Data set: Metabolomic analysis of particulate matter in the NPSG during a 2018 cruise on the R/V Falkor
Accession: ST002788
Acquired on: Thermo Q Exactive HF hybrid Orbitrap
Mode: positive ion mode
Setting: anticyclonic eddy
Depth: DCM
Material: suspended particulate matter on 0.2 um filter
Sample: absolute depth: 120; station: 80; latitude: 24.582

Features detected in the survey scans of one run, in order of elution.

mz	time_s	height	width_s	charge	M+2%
172.133	418	4.8e4	12	-	-
237.987	419	5.8e4	23	-	-
411.989	419	5.3e4	13	-	-
228.135	420	1.2e5	11	-	-
80.132	421	2.5e5	17	-	-
194.085	421	1.5e5	129	-	-
332.243	421	6.1e4	25	-	-
248.186	421	6.1e4	10	-	-
227.092	421	5.5e4	32	-	-
137.060	422	7.2e4	103	-	-
101.026	422	6.7e4	62	-	-
262.129	422	4.6e4	11	-	-
147.081	422	4.3e4	6	-	-
191.074	423	5.5e4	13	-	-
140.004	423	5.1e4	11	-	-
149.060	423	5.1e4	48	-	-
83.086	423	5.1e4	10	-	-
152.082	423	4.8e4	13	-	-
158.154	424	1.4e5	120	-	-
125.130	424	5.5e4	11	-	-
102.034	424	5.2e4	8	-	-
198.124	425	1.5e5	14	-	-
225.021	425	9.3e4	47	-	-
239.022	425	6.1e4	20	-	-
295.190	425	5.1e4	8	-	-
198.113	425	4.8e4	18	-	-
161.133	425	4.8e4	5	-	-
160.133	425	6.6e4	16	-	-
101.080	425	5.1e4	9	-	-
446.275	425	4.7e4	6	-	-
137.133	426	5.2e4	16	-	-
102.022	427	6.2e4	34	-	-
157.170	427	4.4e4	10	-	-
330.228	427	4.4e4	7	-	-
191.107	428	6.0e4	89	-	-
271.117	428	5.6e4	26	-	-
232.191	428	5.0e4	6	-	-
186.160	430	6.7e4	90	-	-
142.054	430	6.4e4	88	-	-
152.082	430	5.2e4	28	-	-
96.089	430	5.2e4	51	-	-
336.165	430	4.1e4	10	-	-
244.118	431	6.1e4	62	-	-
143.107	431	5.0e4	31	-	-
188.092	431	4.8e4	29	-	-
154.050	431	4.2e4	9	-	-
289.165	432	4.8e4	10	-	-
140.071	432	4.3e4	22	-	-
200.128	432	4.0e4	6	-	-
197.117	433	1.9e5	93	-	-
178.108	433	8.3e4	41	-	-
185.154	433	6.4e4	108	-	-
257.102	433	4.8e4	15	-	-
284.149	433	4.4e4	19	-	-
103.087	433	4.4e4	10	-	-
126.092	433	4.1e4	14	-	-
211.080	434	6.3e4	8	-	-
126.895	434	6.1e4	48	-	-
189.098	436	2.9e5	14	-	-
172.072	436	2.3e5	12	-	-
84.045	436	1.4e5	16	-	-
288.862	436	6.4e4	32	-	-
101.071	436	6.0e4	14	-	-
223.097	436	5.3e4	17	-	-
169.069	436	4.8e4	12	-	-
144.077	436	4.4e4	7	-	-
271.190	436	4.3e4	16	-	-
71.050	437	4.0e4	9	-	-
127.050	438	6.8e4	16	-	-
129.066	439	6.1e4	17	-	-
331.175	439	5.5e4	42	-	-
127.112	439	5.5e4	28	-	-
185.956	439	4.4e4	10	-	-
158.027	441	5.0e4	8	-	-
260.891	441	4.6e4	12	-	-
158.118	444	2.0e5	22	-	-
77.110	445	2.9e5	16	-	-
395.759	445	6.5e4	26	-	-
312.888	445	4.8e4	11	-	-
298.806	445	4.8e4	7	-	-
310.890	445	4.7e4	8	-	-
283.907	446	2.4e5	28	-	-
285.904	446	1.5e5	28	-	-
176.128	446	1.3e5	17	-	-
281.909	446	1.2e5	26	-	-
397.757	446	1.1e5	31	-	-
373.095	446	9.6e4	19	-	-
341.831	446	6.3e4	16	-	-
194.118	447	2.0e5	531	-	-
242.880	447	9.5e4	29	-	-
114.987	447	8.9e4	23	-	-
399.755	447	8.1e4	31	-	-
244.878	447	5.4e4	18	-	-
241.960	447	5.4e4	16	-	-
101.080	447	5.1e4	24	-	-
295.190	447	4.7e4	8	-	-
116.985	447	9.5e4	20	-	-
112.040	447	5.6e4	9	-	-
142.123	447	5.3e4	62	-	-
258.170	447	5.1e4	7	-	-
240.882	447	4.9e4	8	-	-
181.127	448	1.3e5	23	-	-
76.103	448	6.0e4	15	-	-
102.034	448	5.2e4	15	-	-
139.086	448	4.9e4	24	-	-
169.127	448	4.4e4	8	-	-
98.097	448	4.2e4	6	-	-
310.310	448	4.1e4	8	-	-
168.044	449	6.1e4	53	-	-
147.080	449	4.3e4	11	-	-
204.965	450	1.8e5	36	-	-
144.085	450	6.7e4	12	-	-
268.154	451	4.5e4	5	-	-
244.191	451	4.2e4	10	-	-
122.071	452	4.8e4	27	-	-
188.951	453	6.6e4	31	-	-
225.079	453	6.0e4	15	-	-
242.947	453	5.8e4	9	-	-
103.087	453	4.6e4	14	-	-
202.967	454	1.6e5	34	-	-
187.108	454	7.0e4	28	-	-
101.071	454	5.6e4	8	-	-
169.069	454	5.3e4	20	-	-
358.222	454	5.3e4	16	-	-
243.958	454	4.8e4	22	-	-
237.112	454	4.4e4	19	-	-
126.091	454	4.2e4	10	-	-
338.181	454	4.0e4	6	-	-
175.112	455	5.6e4	36	-	-
167.118	455	4.9e4	7	-	-
432.259	455	4.9e4	28	-	-
222.149	456	5.0e4	44	-	-
149.060	456	4.7e4	13	-	-
232.118	457	5.2e4	30	-	-
247.166	457	5.1e4	66	-	-
173.117	457	5.0e4	35	-	-
273.170	457	4.7e4	10	-	-
322.222	457	4.7e4	17	-	-
357.191	457	4.7e4	38	-	-
99.092	457	4.7e4	6	-	-
274.129	457	4.6e4	14	-	-
313.143	457	4.0e4	17	-	-
118.035	457	3.9e4	10	-	-
146.081	458	2.0e5	75	-	-
213.112	458	1.5e5	101	-	-
171.065	458	1.4e5	306	-	-
140.107	458	5.4e4	75	-	-
285.030	458	5.3e4	5	-	-
227.092	458	4.9e4	19	-	-
284.149	458	4.7e4	16	-	-
448.291	458	4.3e4	8	-	-
244.944	458	5.6e4	28	-	-
240.123	458	5.2e4	18	-	-
226.144	458	5.2e4	75	-	-
200.128	458	5.0e4	24	-	-
142.086	458	4.9e4	23	-	-
200.092	458	4.3e4	11	-	-
199.042	459	6.9e4	28	-	-
172.133	459	6.8e4	52	-	-
153.127	459	6.5e4	106	-	-
137.060	459	5.6e4	47	-	-
295.190	459	5.1e4	17	-	-
271.190	459	4.9e4	10	-	-
396.223	459	4.8e4	10	-	-
240.142	459	4.3e4	10	-	-
232.191	459	4.3e4	9	-	-
220.118	460	9.5e4	34	-	-
226.108	460	7.2e4	175	-	-
124.038	460	7.2e4	82	-	-
136.076	460	6.6e4	81	-	-
182.045	460	5.8e4	52	-	-
153.102	460	5.5e4	56	-	-
300.181	460	5.4e4	10	-	-
127.112	460	5.3e4	29	-	-
192.102	460	5.1e4	84	-	-
319.195	460	4.7e4	15	-	-
362.253	460	4.6e4	6	-	-
237.112	460	4.3e4	8	-	-
98.097	460	4.2e4	9	-	-
228.131	461	5.9e4	51	-	-
119.069	461	5.7e4	51	-	-
336.326	461	4.9e4	27	-	-
243.159	462	4.1e4	6	-	-
101.071	463	6.4e4	6	-	-
257.102	463	5.6e4	32	-	-
87.056	463	5.2e4	22	-	-
113.071	463	5.0e4	43	-	-
271.117	463	4.6e4	13	-	-
126.092	463	4.6e4	7	-	-
329.196	463	4.5e4	11	-	-
410.275	463	4.4e4	7	-	-
259.154	463	4.2e4	11	-	-
84.012	464	1.0e5	108	-	-
169.050	464	9.2e4	157	-	-
83.015	464	8.6e4	103	-	-
161.063	464	6.7e4	16	-	-
172.181	464	5.4e4	59	-	-
402.249	464	5.4e4	6	-	-
313.000	464	5.2e4	17	-	-
223.097	464	5.0e4	63	-	-
143.107	464	4.4e4	27	-	-
102.022	465	6.8e4	40	-	-
88.040	465	5.0e4	23	-	-
126.041	466	8.3e4	92	-	-
182.094	466	5.2e4	5	-	-
285.030	466	4.2e4	6	-	-
144.085	467	7.1e4	15	-	-
404.228	467	5.4e4	33	-	-
96.089	467	4.5e4	19	-	-
184.097	470	4.6e4	29	-	-
137.133	470	4.0e4	5	-	-
166.086	470	2.5e5	22	-	-
292.014	470	2.1e5	337	-	-
165.051	470	7.1e4	72	-	-
124.898	470	6.5e4	53	-	-
176.092	470	6.4e4	49	-	-
133.101	470	5.9e4	7	-	-
232.191	470	4.6e4	6	-	-
310.310	470	4.5e4	10	-	-
288.862	470	3.8e4	17	-	-
223.977	471	2.4e5	370	-	-
251.985	471	6.0e4	97	-	-
152.082	471	5.2e4	36	-	-
216.086	471	4.7e4	8	-	-
198.113	471	4.3e4	22	-	-
198.930	472	9.2e4	43	-	-
283.283	472	7.0e4	82	-	-
244.191	472	4.8e4	21	-	-
142.086	472	4.6e4	17	-	-
241.003	473	6.0e4	69	-	-
130.050	473	5.3e4	49	-	-
237.112	473	4.1e4	16	-	-
229.154	476	5.1e4	9	-	-
83.086	476	4.1e4	5	-	-
198.997	477	9.5e4	39	-	-
112.040	477	5.8e4	53	-	-
200.994	477	5.6e4	33	-	-
147.081	477	4.1e4	7	-	-
84.056	477	3.8e4	11	-	-
196.933	478	7.1e4	46	-	-
133.101	478	6.1e4	19	-	-
148.043	478	4.0e4	8	-	-
151.062	479	6.0e4	15	-	-
221.117	479	4.1e4	7	-	-
273.170	479	3.9e4	12	-	-
88.040	481	4.6e4	31	-	-
376.197	481	4.2e4	16	-	-
800.967	481	5.0e4	18	-	-
103.087	482	4.7e4	6	-	-
434.239	482	3.6e4	5	-	-
93.041	484	5.1e4	23	-	-
237.959	485	1.5e5	55	-	-
182.081	485	1.1e5	52	-	-
117.991	485	4.3e4	16	-	-
210.907	485	4.2e4	6	-	-
136.047	486	2.3e5	20	-	-
174.113	486	1.6e5	139	-	-
241.954	486	7.1e4	36	-	-
335.877	486	5.2e4	40	-	-
318.228	486	3.9e4	5	-	-
127.050	486	3.6e4	15	-	-
232.118	486	3.6e4	17	-	-
239.957	487	2.0e5	49	-	-
279.159	487	4.9e4	7	-	-
304.212	487	4.2e4	11	-	-
119.069	487	4.1e4	12	-	-
173.117	487	3.7e4	8	-	-
198.040	488	6.0e4	54	-	-
253.180	488	5.0e4	18	-	-
268.155	488	4.2e4	8	-	-
257.990	488	4.0e4	23	-	-
126.091	488	3.8e4	16	-	-
295.191	489	3.8e4	16	-	-
157.170	490	1.5e5	30	-	-
178.123	490	1.0e5	55	-	-
179.074	491	1.4e5	22	-	-
138.047	491	9.8e4	17	-	-
95.050	491	6.6e4	9	-	-
802.964	491	5.4e4	17	-	-
222.149	491	4.0e4	4	-	-
168.044	492	4.8e4	19	-	-
761.011	492	1.9e5	43	-	-
63.027	492	1.1e5	18	-	-
158.118	492	5.2e4	60	-	-
357.191	492	3.8e4	9	-	-
755.020	493	2.7e5	42	-	-
131.070	493	1.6e5	14	-	-
753.023	493	1.3e5	43	-	-
163.116	493	1.1e5	25	-	-
383.997	493	9.5e4	42	-	-
147.047	493	5.0e4	18	-	-
96.089	493	4.2e4	9	-	-
490.004	493	3.9e4	22	-	-
173.081	493	3.8e4	7	-	-
193.090	494	3.0e5	9	-	-
160.133	494	1.5e5	18	-	-
763.008	494	1.1e5	39	-	-
114.987	494	4.3e4	24	-	-
722.016	494	3.7e4	12	-	-
216.941	495	4.9e4	43	-	-
286.165	495	4.5e4	27	-	-
231.123	495	3.7e4	9	-	-
94.546	496	2.5e5	63	-	-
222.991	496	4.6e4	37	-	-
380.003	497	4.3e4	11	-	-
84.056	497	4.0e4	26	-	-
87.056	497	3.8e4	9	-	-
382.000	498	8.8e4	46	-	-
100.040	500	4.5e4	15	-	-
242.223	501	1.0e5	20	-	-
93.041	501	4.3e4	32	-	-
116.985	501	4.3e4	13	-	-
103.087	501	4.0e4	13	-	-
106.066	501	4.0e4	14	-	-
251.164	501	3.5e4	15	-	-
175.112	502	3.9e4	6	-	-
95.546	502	3.7e4	8	-	-
95.050	503	6.4e4	27	-	-
137.060	505	4.1e4	22	-	-
94.546	506	2.6e5	13	-	-
200.962	506	7.1e4	75	-	-
333.879	506	5.7e4	44	-	-
113.096	506	3.5e4	12	-	-
133.101	507	4.6e4	53	-	-
122.072	507	4.4e4	8	-	-
165.128	507	4.4e4	15	-	-
140.082	507	3.9e4	18	-	-
101.079	507	3.8e4	8	-	-
736.040	507	3.6e4	9	-	-
229.107	508	3.7e4	10	-	-
88.113	509	2.2e5	20	-	-
143.154	510	6.3e4	36	-	-
300.180	512	4.6e4	6	-	-
385.994	513	5.1e4	41	-	-
136.076	514	3.9e4	6	-	-
209.154	514	3.6e4	14	-	-
575.034	515	6.1e4	31	-	-
167.143	515	3.8e4	21	-	-
345.003	516	5.2e4	43	-	-
168.044	516	3.7e4	11	-	-
734.043	517	4.7e4	26	-	-
187.108	517	3.9e4	12	-	-
408.223	517	3.7e4	14	-	-
350.181	517	3.5e4	9	-	-
736.040	518	4.6e4	18	-	-
374.217	518	3.7e4	8	-	-
94.546	519	2.7e5	17	-	-
574.035	519	5.4e4	27	-	-
105.045	519	4.1e4	16	-	-
332.207	520	4.7e4	17	-	-
95.546	520	4.2e4	11	-	-
98.097	520	4.1e4	23	-	-
83.536	520	3.5e4	6	-	-
198.965	521	8.7e4	76	-	-
199.133	521	3.9e4	15	-	-
735.042	522	5.0e4	27	-	-
151.035	522	4.3e4	31	-	-
231.123	522	3.5e4	19	-	-
63.064	523	4.5e4	7	-	-
136.022	523	4.0e4	82	-	-
225.148	523	4.0e4	7	-	-
226.144	523	3.6e4	5	-	-
134.081	525	5.8e4	29	-	-
159.077	526	1.2e5	18	-	-
129.139	526	3.6e4	8	-	-
177.091	528	3.9e4	16	-	-
101.079	528	3.6e4	25	-	-
112.084	528	3.5e4	8	-	-
722.016	529	4.4e4	44	-	-
718.021	529	1.1e5	52	-	-
720.019	529	8.9e4	55	-	-
178.134	529	6.7e4	10	-	-
187.144	529	3.7e4	9	-	-
147.100	530	2.3e5	16	-	-
95.050	530	5.2e4	14	-	-
136.076	530	4.0e4	8	-	-
128.071	530	3.6e4	10	-	-
239.164	530	3.6e4	6	-	-
716.025	531	7.9e4	66	-	-
266.160	531	4.1e4	12	-	-
144.113	531	3.9e4	10	-	-
247.166	531	3.8e4	9	-	-
225.123	532	3.6e4	18	-	-
90.055	534	6.4e4	17	-	-
343.006	534	5.5e4	62	-	-
167.070	534	4.8e4	14	-	-
199.181	534	4.1e4	43	-	-
166.136	535	5.7e4	19	-	-
157.939	536	5.3e4	17	-	-
227.306	537	3.7e4	17	-	-
186.965	538	4.2e4	21	-	-
301.906	538	4.0e4	6	-	-
196.067	539	4.3e4	37	-	-
185.034	539	3.5e4	12	-	-
75.094	540	6.8e4	6	-	-
290.269	540	3.5e4	16	-	-
189.123	540	6.6e4	15	-	-
160.108	541	6.1e4	6	-	-
475.550	541	4.2e4	10	-	-
105.091	543	6.1e4	41	-	-
